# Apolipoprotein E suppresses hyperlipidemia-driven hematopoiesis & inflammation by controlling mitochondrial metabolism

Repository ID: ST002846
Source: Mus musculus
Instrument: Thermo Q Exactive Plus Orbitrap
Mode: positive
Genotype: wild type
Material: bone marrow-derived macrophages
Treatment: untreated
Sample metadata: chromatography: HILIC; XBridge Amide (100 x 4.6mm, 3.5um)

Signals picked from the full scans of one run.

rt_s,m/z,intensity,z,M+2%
549,269.0494,5.8e5,-,-
549,872.4944,5.3e5,2,-
549,819.9753,5.0e5,-,-
549,64.0098,4.1e5,-,-
549,268.9663,3.2e5,-,-
549,544.9847,2.6e5,-,-
549,89.1121,2.5e5,-,-
551,186.9838,1.5e6,-,-
551,105.9983,2.8e5,-,-
553,106.0863,3.7e5,-,-
553,186.9103,3.1e5,-,-
553,190.0025,2.2e5,-,-
553,64.0510,2.0e5,-,-
553,70.8892,1.4e5,-,-
553,93.7790,1.3e5,-,-
554,75.5553,2.2e5,-,-
554,105.0799,1.9e5,-,-
556,66.3326,1.5e6,-,-
556,75.4437,1.2e6,-,-
556,229.0251,9.0e5,-,-
556,708.9894,6.9e5,-,-
556,146.0127,6.8e5,-,-
556,93.6662,5.1e5,-,-
556,187.0852,4.8e5,-,-
556,469.3281,4.0e5,-,-
556,186.9748,3.0e5,-,-
556,123.0028,2.5e5,-,-
556,89.1107,2.1e5,-,-
557,84.5565,1.3e6,-,-
557,187.0451,9.7e5,-,-
557,93.6680,8.0e5,-,-
557,84.5550,7.1e5,-,-
557,66.4450,3.0e5,-,-
557,80.0006,2.9e5,-,-
557,187.0143,2.5e5,-,-
557,84.6676,2.2e5,-,-
557,79.9994,1.9e5,-,-
559,790.4922,1.0e6,-,-
559,104.9804,4.6e5,-,-
559,224.1854,3.3e5,-,-
559,119.0579,2.9e5,-,-
559,166.0169,1.8e5,-,-
561,186.9671,6.1e5,-,-
561,105.0053,5.3e5,-,-
561,64.0103,5.1e5,-,-
561,268.9501,4.5e5,-,-
561,187.0210,2.9e5,-,-
561,171.1490,2.5e5,-,-
561,392.0274,2.5e5,-,-
562,104.9559,6.1e5,-,-
562,556.5102,5.7e5,-,-
562,667.9878,5.0e5,-,-
562,350.7742,3.5e5,-,-
562,105.0483,2.6e5,-,-
562,84.6674,1.5e5,-,-
564,830.9924,1.4e6,2,-
564,871.9938,1.3e6,-,-
564,105.0213,2.7e5,-,-
564,149.2512,2.1e5,-,-
566,105.0459,9.3e5,-,-
566,515.0475,8.3e5,-,-
566,186.9788,6.1e5,-,-
566,185.8099,3.4e5,-,-
566,846.0250,2.9e5,-,-
566,62.4864,1.9e5,-,-
567,187.0823,7.1e5,-,-
567,679.0709,4.0e5,-,-
567,105.0790,3.2e5,-,-
569,106.0393,1.2e6,-,-
569,64.0334,6.6e5,-,-
569,186.9643,3.0e5,-,-
569,145.9586,1.8e5,-,-
569,76.4792,1.2e5,-,-
570,187.0084,7.4e5,-,-
570,105.0288,6.2e5,-,-
572,105.0385,8.4e5,-,-
572,803.5189,4.5e5,-,-
572,105.4952,2.1e5,-,-
574,721.0170,1.6e6,-,-
574,597.5113,1.4e6,-,-
574,639.0147,8.7e5,-,-
574,749.4895,7.2e5,-,-
574,188.1917,2.8e5,-,-
574,268.8808,2.6e5,-,-
574,639.5142,2.3e5,-,-
574,746.9980,1.5e5,-,-
575,186.9093,5.5e5,-,-
575,64.0123,3.7e5,-,-
575,573.9917,3.0e5,-,-
575,64.0296,2.3e5,-,-
575,123.0028,2.2e5,-,-
575,664.9974,1.9e5,-,-
575,62.4863,1.7e5,-,-
577,106.9964,1.3e6,-,-
577,96.9215,1.7e5,-,-
579,269.1482,6.8e5,-,-
579,851.0029,6.3e5,-,-
579,791.4917,3.8e5,-,-
579,608.9904,2.8e5,-,-
579,84.6673,2.4e5,-,-
580,187.0239,6.5e5,-,-
580,515.0385,5.6e5,-,-
580,110.0270,3.6e5,-,-
580,269.0263,3.6e5,-,-
580,351.2258,3.0e5,-,-
580,649.9908,2.4e5,-,-
582,269.0478,6.5e5,-,-
582,769.0003,6.3e5,-,-
582,544.9839,3.1e5,-,-
582,104.9991,2.8e5,-,-
582,351.0755,2.7e5,-,-
582,105.0545,2.5e5,-,-
584,235.9941,1.1e6,-,-
584,317.9965,9.9e5,-,-
584,64.0511,1.8e5,-,-
585,153.9908,1.2e6,-,-
585,734.5265,7.8e5,-,-
585,399.9999,7.4e5,-,-
585,381.0311,6.5e5,-,-
585,482.0034,6.3e5,-,-
585,810.0041,4.5e5,-,-
585,203.9729,3.6e5,-,-
585,646.0042,2.9e5,-,-
585,772.9952,2.5e5,-,-
587,564.0051,4.4e5,-,-
587,313.9988,2.9e5,-,-
588,776.9885,9.5e5,-,-
588,310.0567,9.0e5,-,-
588,414.0409,6.9e5,-,-
588,775.5274,6.9e5,2,-
588,693.5242,5.2e5,2,-
588,857.5295,5.2e5,-,-
588,668.0574,4.1e5,-,-
588,104.9631,2.9e5,-,-
588,64.0020,2.9e5,-,-
588,149.9926,2.6e5,-,-
588,640.4965,2.6e5,-,-
590,790.0406,1.5e6,-,-
590,258.0435,1.1e6,-,-
590,84.5564,1.1e6,-,-
590,332.0387,1.0e6,-,-
590,872.0428,1.0e6,-,-
590,170.0325,1.0e6,-,-
590,816.5295,8.2e5,-,-
590,762.5197,7.5e5,-,-
590,268.8488,6.5e5,-,-
590,652.5240,6.3e5,-,-
590,496.0447,5.4e5,-,-
590,175.0454,4.8e5,-,-
590,504.0529,4.6e5,-,-
590,611.5223,3.8e5,-,-
590,350.7779,3.2e5,-,-
590,288.0748,3.1e5,-,-
590,769.5027,2.9e5,-,-
590,146.0796,2.0e5,-,-
592,266.0974,1.2e6,-,-
592,694.9856,1.2e6,-,-
592,187.0115,6.5e5,-,-
592,268.9705,6.5e5,-,-
592,422.0495,6.0e5,-,-
592,735.0270,4.6e5,-,-
592,586.0547,4.4e5,-,-
592,433.0521,2.9e5,-,-
592,573.9926,2.8e5,-,-
592,348.1002,2.8e5,-,-
592,817.0303,2.6e5,-,-
593,340.0464,9.5e5,-,-
593,136.0481,8.4e5,-,-
593,269.0221,7.6e5,-,-
593,858.9900,6.0e5,-,-
593,204.9674,4.3e5,-,-
593,686.9986,3.9e5,-,-
593,64.0211,3.2e5,-,-
593,351.0365,2.8e5,-,-
593,456.9660,2.0e5,-,-
593,166.0168,1.9e5,-,-
595,612.9833,1.3e6,1,-
595,105.0388,9.6e5,-,-
595,738.0489,6.5e5,-,-
595,474.0060,4.2e5,-,-
595,680.5149,2.7e5,-,-
595,64.0513,2.7e5,-,-
595,146.0806,2.4e5,-,-
597,656.0473,8.7e5,-,-
597,120.0655,6.5e5,-,-
597,81.9878,6.0e5,-,-
597,596.9601,5.0e5,-,-
597,831.9923,3.4e5,-,-
597,268.9661,3.3e5,-,-
597,122.9644,3.0e5,-,-
597,105.0215,2.9e5,-,-
597,105.0477,2.4e5,-,-
597,104.9997,2.2e5,-,-
598,492.0416,1.4e6,-,-
598,574.0448,1.2e6,-,-
598,187.0253,5.2e5,-,-
598,147.0158,4.8e5,-,-
598,98.0576,3.5e5,-,-
600,820.0513,6.3e5,-,-
600,105.0042,5.0e5,-,-
600,728.0021,4.9e5,-,-
600,266.9533,3.2e5,-,-
600,271.0670,2.9e5,-,-
600,268.8807,2.6e5,-,-
600,104.4924,2.3e5,-,-
601,67.2485,9.4e5,-,-
601,186.9071,7.5e5,-,-
601,146.0127,6.6e5,-,-
601,790.9914,4.1e5,-,-
601,327.9600,2.8e5,-,-
603,187.0225,5.6e5,-,-
603,146.0248,5.4e5,-,-
603,64.0215,4.2e5,-,-
603,187.0141,2.9e5,-,-
603,260.9283,2.6e5,-,-
603,351.0749,2.6e5,-,-
605,595.9716,2.9e5,-,-
605,104.9183,2.5e5,-,-
606,186.9259,3.4e5,-,-
606,409.9629,3.1e5,-,-
606,544.9845,3.0e5,-,-
608,432.9647,5.6e5,-,-
608,171.1491,2.1e5,-,-
610,350.9722,7.9e5,-,-
610,600.0859,5.5e5,-,-
610,764.0892,3.6e5,-,-
610,721.5175,3.3e5,-,-
610,433.3151,2.3e5,-,-
610,392.0277,2.2e5,-,-
610,84.6679,1.8e5,-,-
611,354.0768,1.2e6,-,-
611,436.0798,9.9e5,-,-
611,332.0950,7.9e5,-,-
611,268.9489,5.9e5,-,-
611,63.9986,5.7e5,-,-
611,186.9664,5.5e5,-,-
611,244.0790,4.8e5,-,-
611,64.0100,4.8e5,-,-
611,108.2497,4.4e5,-,-
611,174.9979,2.9e5,-,-
611,350.9267,2.5e5,-,-
611,63.9806,2.5e5,-,-
613,518.0828,8.5e5,-,-
613,515.0474,8.4e5,-,-
613,105.0048,4.6e5,-,-
613,210.0170,4.4e5,-,-
613,269.0451,3.9e5,-,-
613,105.0665,2.6e5,-,-
615,626.4856,8.3e5,-,-
615,87.7490,5.2e5,-,-
615,146.0248,4.8e5,-,-
615,686.5167,4.0e5,-,-
615,609.4920,2.8e5,-,-
615,207.1593,2.7e5,-,-
615,636.9713,2.2e5,-,-
616,380.0279,1.0e6,-,-
616,626.0361,6.8e5,-,-
616,515.0387,6.8e5,-,-
616,708.0383,5.2e5,-,-
616,858.0289,5.1e5,-,-
616,269.0262,4.4e5,-,-
616,161.0296,1.8e5,-,-
618,612.0201,1.3e6,-,-
618,694.0229,1.3e6,-,-
618,544.0341,9.1e5,-,-
618,462.0311,9.1e5,-,-
618,776.0257,6.9e5,1,-
618,268.8436,6.1e5,-,-
618,790.0390,4.2e5,-,-
618,573.9916,3.4e5,-,-
618,727.5194,3.0e5,-,-
618,268.8797,2.2e5,-,-
619,432.9796,9.3e5,-,-
619,813.9960,3.1e5,-,-
619,224.1854,2.6e5,-,-
619,809.5217,2.2e5,-,-
619,123.9715,2.1e5,-,-
619,64.0023,1.4e5,-,-
621,146.0140,4.6e5,-,-
621,251.0325,4.4e5,-,-
621,176.0659,2.8e5,-,-
623,268.9747,8.9e5,-,-
623,64.0335,7.5e5,-,-
623,269.1490,6.8e5,-,-
623,436.0120,4.9e5,-,-
623,544.9842,2.3e5,-,-
624,105.0293,7.8e5,-,-
624,148.0344,3.3e5,-,-
624,351.2265,2.9e5,-,-
624,269.3035,2.7e5,-,-
624,64.0514,2.5e5,-,-
624,269.9866,2.2e5,-,-
624,450.9772,1.6e5,-,-
626,766.5612,9.4e5,2,-
626,378.0686,8.3e5,-,-
626,271.0652,3.8e5,-,-
626,776.1529,3.3e5,-,-
626,188.1917,3.2e5,-,-
626,185.8106,3.0e5,-,-
628,561.5551,9.1e5,2,-
628,530.1456,8.1e5,-,-
628,599.0345,8.0e5,-,-
628,186.9083,7.6e5,-,-
628,441.0942,5.7e5,-,-
628,710.0080,4.4e5,-,-
628,104.0706,4.2e5,-,-
628,187.0642,3.4e5,-,-
628,64.0297,3.1e5,-,-
628,269.1174,2.9e5,-,-
629,854.1103,1.4e6,-,-
629,643.5578,1.1e6,-,-
629,804.0378,1.0e6,2,-
629,886.0404,8.3e5,-,-
629,221.0187,7.0e5,-,-
629,408.6431,6.5e5,-,-
629,701.1989,6.3e5,-,-
629,302.0739,6.1e5,-,-
629,669.0086,6.1e5,-,-
629,848.5626,6.0e5,2,-
629,763.5384,5.9e5,-,-
629,845.5405,5.7e5,-,-
629,612.1475,5.7e5,-,-
629,722.5376,5.5e5,-,-
629,232.0667,5.2e5,-,-
629,645.5801,5.0e5,-,-
629,523.0975,3.9e5,-,-
629,604.5789,3.5e5,-,-
629,628.0059,3.4e5,-,-
629,644.0589,3.3e5,-,-
629,198.9745,2.8e5,-,-
629,70.0218,2.0e5,-,-
629,104.4931,1.8e5,-,-
631,640.0330,1.4e6,-,-
631,207.2068,1.1e6,-,-
631,449.6445,1.0e6,-,-
631,725.5609,8.7e5,-,-
631,520.5547,7.8e5,2,-
631,684.5575,7.2e5,2,-
631,681.5362,7.1e5,-,-
631,807.5632,6.8e5,2,-
631,558.0309,5.8e5,-,-
631,640.5351,4.8e5,-,-
631,686.5808,4.1e5,-,-
631,384.0772,3.5e5,-,-
631,563.5777,3.3e5,-,-
631,361.2096,2.9e5,-,-
631,90.9766,2.0e5,-,-
631,105.0545,2.0e5,-,-
632,252.9676,3.6e5,-,-
632,726.0615,3.0e5,-,-
632,387.1802,2.6e5,-,-
632,190.0026,2.5e5,-,-
632,64.0226,2.1e5,-,-
632,86.0964,1.9e5,-,-
634,187.0091,8.8e5,-,-
634,168.0995,3.3e5,-,-
634,105.2169,1.8e5,-,-
636,146.1174,1.2e6,-,-
636,527.0071,2.8e5,-,-
636,156.0768,2.5e5,-,-
636,123.0028,2.2e5,-,-
636,732.4957,1.9e5,-,-
637,676.9962,1.3e6,1,-
637,245.0009,1.3e6,-,-
637,396.0229,8.5e5,-,-
637,760.0043,8.3e5,-,-
637,637.0029,8.2e5,-,-
637,758.9989,7.6e5,-,-
637,719.0060,6.6e5,-,-
637,842.0073,6.4e5,-,-
637,146.0131,6.3e5,-,-
637,560.0279,6.0e5,-,-
637,280.9979,5.5e5,-,-
637,204.0244,4.8e5,-,-
637,177.0136,4.7e5,-,-
637,724.0337,4.6e5,-,-
637,187.0144,3.4e5,-,-
637,883.0108,2.7e5,-,-
637,166.0168,2.2e5,-,-
637,79.0291,2.1e5,-,-
637,64.0695,2.0e5,-,-
639,314.0197,1.3e6,-,-
639,105.0385,8.0e5,-,-
639,841.0015,7.1e5,-,-
639,268.8490,6.6e5,-,-
639,104.9559,6.0e5,-,-
639,200.0408,3.1e5,-,-
639,806.0375,2.8e5,-,-
639,582.9940,2.3e5,-,-
641,232.0166,1.1e6,-,-
641,105.0297,7.7e5,-,-
641,478.0260,6.5e5,-,-
641,105.0214,2.8e5,-,-
641,769.0013,2.4e5,-,-
641,350.9600,2.2e5,-,-
641,62.4864,2.1e5,-,-
641,245.9579,2.0e5,-,-
642,667.4871,9.3e5,-,-
642,160.1331,4.8e5,-,-
642,354.0087,4.4e5,-,-
